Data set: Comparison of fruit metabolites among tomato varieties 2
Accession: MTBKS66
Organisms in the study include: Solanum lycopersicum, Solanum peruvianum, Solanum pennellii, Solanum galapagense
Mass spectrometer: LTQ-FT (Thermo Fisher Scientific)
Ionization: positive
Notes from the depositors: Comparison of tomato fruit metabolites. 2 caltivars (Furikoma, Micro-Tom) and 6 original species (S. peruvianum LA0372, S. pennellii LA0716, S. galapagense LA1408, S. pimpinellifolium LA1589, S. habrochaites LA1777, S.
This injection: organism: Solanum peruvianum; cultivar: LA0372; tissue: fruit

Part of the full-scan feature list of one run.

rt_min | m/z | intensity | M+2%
0.19 | 810.936 | 3.8e4 | -
0.19 | 236.184 | 3.3e4 | -
0.19 | 553.931 | 1.3e4 | -
0.19 | 821.407 | 1.2e4 | -
0.19 | 310.998 | 1.0e4 | -
0.19 | 307.991 | 3.9e3 | -
0.24 | 265.951 | 7.8e3 | -
0.24 | 818.396 | 5.6e3 | -
0.24 | 308.009 | 3.9e3 | -
0.27 | 380.034 | 1.5e4 | -
0.27 | 311.992 | 1.4e4 | -
0.27 | 1140.664 | 1.0e4 | -
0.27 | 378.032 | 9.3e3 | -
0.29 | 610.314 | 5.1e3 | -
0.32 | 1119.739 | 1.1e4 | -
0.32 | 236.177 | 3.9e3 | -
0.39 | 313.993 | 1.1e4 | -
0.42 | 553.265 | 3.5e4 | -
0.42 | 236.184 | 3.3e4 | -
0.42 | 570.316 | 4.0e3 | -
0.42 | 310.009 | 3.2e3 | -
0.50 | 811.386 | 1.9e4 | -
0.50 | 610.301 | 1.5e4 | -
0.50 | 1495.796 | 8.2e3 | -
0.50 | 378.031 | 8.0e3 | -
0.50 | 579.272 | 6.9e3 | -
0.50 | 310.005 | 4.0e3 | -
0.55 | 415.449 | 9.8e3 | -
0.62 | 570.815 | 4.7e3 | -
0.62 | 266.958 | 4.7e3 | -
0.65 | 308.978 | 3.6e3 | -
0.68 | 1115.559 | 1.1e4 | -
0.68 | 821.406 | 7.4e3 | -
0.70 | 269.948 | 1.5e4 | -
0.73 | 570.314 | 5.3e3 | -
0.75 | 376.039 | 5.4e4 | -
0.75 | 1103.712 | 1.3e4 | -
0.75 | 1114.564 | 1.1e4 | -
0.75 | 541.282 | 8.6e3 | -
0.75 | 1217.514 | 7.3e3 | -
0.75 | 812.927 | 5.8e3 | -
0.75 | 310.009 | 5.6e3 | -
0.75 | 610.244 | 5.4e3 | -
0.78 | 310.998 | 7.2e3 | -
0.78 | 307.991 | 5.8e3 | -
0.78 | 818.396 | 5.5e3 | -
0.80 | 810.937 | 2.2e4 | -
0.80 | 311.998 | 7.3e3 | -
0.86 | 269.948 | 1.9e4 | -
0.86 | 1361.291 | 1.5e4 | -
0.86 | 553.252 | 1.1e4 | -
0.86 | 265.951 | 8.1e3 | -
0.86 | 1362.273 | 5.5e3 | -
0.86 | 540.939 | 4.4e3 | -
0.96 | 821.413 | 7.0e3 | -
1.01 | 625.279 | 6.6e3 | -
1.01 | 811.453 | 6.5e3 | -
1.04 | 641.272 | 5.7e3 | -
1.11 | 610.316 | 3.1e3 | -
1.17 | 1360.773 | 6.5e3 | -
1.19 | 553.265 | 3.0e4 | -
1.19 | 810.467 | 5.4e3 | -
1.22 | 415.450 | 1.5e4 | -
1.22 | 308.007 | 1.2e4 | -
1.22 | 378.031 | 9.7e3 | -
1.24 | 821.411 | 8.6e3 | -
1.27 | 843.457 | 7.5e3 | -
1.27 | 819.921 | 7.3e3 | -
1.27 | 1219.581 | 6.6e3 | -
1.27 | 1217.507 | 6.0e3 | -
1.29 | 810.950 | 2.2e4 | -
1.34 | 1147.122 | 6.6e3 | -
1.37 | 309.987 | 4.1e3 | -
1.37 | 1124.644 | 3.7e3 | -
1.40 | 1125.694 | 9.6e3 | -
1.40 | 1119.736 | 9.2e3 | -
1.40 | 308.979 | 5.9e3 | -
1.45 | 1140.663 | 1.1e4 | -
1.45 | 1080.560 | 8.1e3 | -
1.45 | 307.991 | 5.5e3 | -
1.45 | 553.922 | 4.5e3 | -
1.47 | 267.951 | 5.0e4 | -
1.47 | 540.948 | 1.6e4 | -
1.47 | 1361.264 | 1.3e4 | -
1.47 | 553.932 | 9.3e3 | -
1.47 | 1080.896 | 7.3e3 | -
1.47 | 571.330 | 5.8e3 | -
1.47 | 540.603 | 4.6e3 | -
1.53 | 415.200 | 1.7e4 | -
1.53 | 810.969 | 5.4e3 | -
1.55 | 810.936 | 2.6e4 | -
1.55 | 1115.567 | 1.5e4 | -
1.55 | 818.897 | 4.4e3 | -
1.58 | 313.993 | 1.4e4 | -
1.58 | 376.034 | 1.1e4 | -
1.58 | 310.998 | 7.3e3 | -
1.66 | 1123.643 | 7.5e3 | -
1.68 | 830.397 | 9.6e3 | -
1.73 | 269.948 | 1.6e4 | -
1.79 | 625.279 | 9.1e3 | -
1.81 | 553.266 | 5.3e4 | -
1.81 | 570.329 | 2.9e4 | -
1.81 | 1218.581 | 1.7e4 | -
1.81 | 313.993 | 1.2e4 | -
1.81 | 553.909 | 6.0e3 | -
1.81 | 610.245 | 3.7e3 | -
1.81 | 810.980 | 3.2e3 | -
1.84 | 1080.562 | 8.1e3 | -
1.84 | 812.929 | 7.8e3 | -
1.91 | 376.034 | 6.2e3 | -
1.91 | 818.898 | 5.2e3 | -
1.99 | 830.396 | 1.3e4 | -
2.02 | 810.882 | 3.4e4 | -
2.02 | 1361.258 | 1.5e4 | -
2.02 | 1361.760 | 1.1e4 | -
2.02 | 1119.737 | 9.2e3 | -
2.02 | 608.272 | 5.3e3 | -
2.07 | 236.184 | 3.5e4 | -
2.07 | 810.435 | 3.0e4 | -
2.07 | 1103.708 | 1.4e4 | -
2.07 | 553.252 | 8.3e3 | -
2.07 | 235.128 | 3.8e3 | -
2.12 | 810.380 | 4.1e4 | -
2.17 | 1115.571 | 7.7e3 | -
2.27 | 611.301 | 5.4e3 | -
2.27 | 309.987 | 4.2e3 | -
2.30 | 829.394 | 3.1e4 | -
2.30 | 415.449 | 2.1e4 | -
2.30 | 834.415 | 1.6e4 | -
2.30 | 1118.735 | 1.5e4 | -
2.30 | 1495.791 | 1.2e4 | -
2.30 | 579.271 | 5.8e3 | -
2.32 | 570.327 | 5.3e4 | -
2.32 | 810.937 | 5.3e4 | -
2.32 | 553.599 | 3.6e4 | -
2.32 | 269.948 | 2.8e4 | -
2.32 | 380.034 | 2.2e4 | -
2.32 | 1361.268 | 2.1e4 | -
2.32 | 1114.561 | 2.1e4 | -
2.32 | 1101.661 | 1.8e4 | -
2.32 | 547.938 | 1.7e4 | -
2.32 | 540.939 | 1.5e4 | -
2.32 | 378.032 | 1.3e4 | -
2.32 | 553.253 | 1.3e4 | -
2.32 | 821.411 | 1.3e4 | -
2.32 | 309.001 | 1.2e4 | -
2.32 | 394.304 | 1.1e4 | -
2.32 | 625.279 | 9.5e3 | -
2.32 | 810.850 | 8.1e3 | -
2.32 | 1123.640 | 7.4e3 | -
2.42 | 265.954 | 5.0e4 | -
2.42 | 821.913 | 7.0e3 | -
2.45 | 610.313 | 3.9e3 | -
2.55 | 816.991 | 5.1e3 | -
2.61 | 818.396 | 4.0e3 | -
2.68 | 311.002 | 5.2e4 | -
2.71 | 236.184 | 3.2e4 | -
2.74 | 818.897 | 6.7e3 | -
2.76 | 1080.552 | 6.1e3 | -
2.79 | 377.042 | 7.9e3 | -
2.81 | 810.467 | 3.8e3 | -
2.81 | 310.008 | 2.9e3 | -
2.87 | 1123.639 | 4.6e3 | -
2.92 | 308.007 | 8.0e3 | -
2.97 | 610.296 | 1.6e4 | -
2.97 | 1102.664 | 7.4e3 | -
3.03 | 380.033 | 1.4e4 | -
3.03 | 830.899 | 6.0e3 | -
3.03 | 812.923 | 5.5e3 | -
3.03 | 818.396 | 5.1e3 | -
3.05 | 1124.642 | 3.9e3 | -
3.08 | 553.601 | 2.1e4 | -
3.13 | 579.272 | 7.7e3 | -
3.15 | 269.812 | 7.5e3 | -
3.18 | 539.626 | 1.0e4 | -
3.18 | 377.042 | 7.8e3 | -
3.21 | 359.751 | 8.6e3 | -
3.21 | 1218.515 | 4.3e3 | -
3.23 | 541.283 | 7.3e3 | -
3.23 | 1219.577 | 6.4e3 | -
3.26 | 359.747 | 7.5e3 | -
3.26 | 1080.560 | 6.1e3 | -
3.26 | 609.317 | 4.0e3 | -
3.28 | 269.808 | 6.9e3 | -
3.28 | 235.184 | 6.2e3 | -
3.28 | 1217.515 | 4.5e3 | -
3.31 | 810.435 | 3.2e4 | -
3.31 | 380.033 | 1.7e4 | -
3.31 | 378.031 | 7.9e3 | -
3.31 | 267.948 | 5.5e3 | -
3.31 | 1123.641 | 4.7e3 | -
3.34 | 821.912 | 8.0e3 | -
3.39 | 811.386 | 1.8e4 | -
3.39 | 1119.736 | 6.8e3 | -
3.39 | 309.988 | 5.8e3 | -
3.39 | 310.998 | 5.3e3 | -
3.39 | 310.006 | 4.8e3 | -
3.47 | 269.948 | 1.4e4 | -
3.49 | 236.184 | 3.2e4 | -
3.49 | 1123.644 | 5.0e3 | -
